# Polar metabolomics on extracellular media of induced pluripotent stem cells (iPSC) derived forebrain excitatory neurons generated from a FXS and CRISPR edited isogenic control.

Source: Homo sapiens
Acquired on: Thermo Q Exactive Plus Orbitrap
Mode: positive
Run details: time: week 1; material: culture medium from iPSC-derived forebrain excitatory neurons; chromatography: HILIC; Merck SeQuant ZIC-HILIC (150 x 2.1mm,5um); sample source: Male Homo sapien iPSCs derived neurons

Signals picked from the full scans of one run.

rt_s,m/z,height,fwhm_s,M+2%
786,130.098,3.5e5,7,-
786,70.066,3.3e5,6,-
786,179.154,8.3e4,58,-
786,235.913,6.7e4,75,-
786,220.920,2.9e4,10,-
786,286.238,2.6e4,20,-
786,200.165,2.4e4,9,-
787,175.143,7.2e4,23,-
787,157.108,7.2e4,10,-
787,142.052,3.5e4,187,-
787,118.093,3.3e4,13,-
787,137.107,3.1e4,74,-
787,118.074,3.0e4,20,-
787,128.144,2.5e4,39,-
789,149.023,3.3e5,373,-
789,223.119,2.3e4,14,-
789,187.108,2.2e4,27,-
789,119.093,2.0e4,13,-
790,235.048,2.9e4,19,-
792,96.081,2.9e5,202,-
792,83.061,2.3e5,6,-
792,237.081,1.1e5,27,-
792,114.103,7.0e4,22,-
792,276.074,6.7e4,25,-
792,213.075,5.2e4,20,-
792,121.084,4.0e4,45,-
792,117.139,2.7e4,32,-
792,182.081,2.3e4,22,-
793,131.086,4.7e5,29,-
793,277.073,6.2e4,13,-
793,393.194,5.9e4,16,-
793,147.065,3.3e4,25,-
793,190.134,2.7e4,13,-
793,326.280,2.6e4,12,-
795,157.108,1.4e5,14,-
795,408.188,4.1e4,17,-
795,371.200,3.5e4,17,-
795,94.046,3.4e4,19,-
795,339.042,3.0e4,17,-
795,115.054,2.7e4,20,-
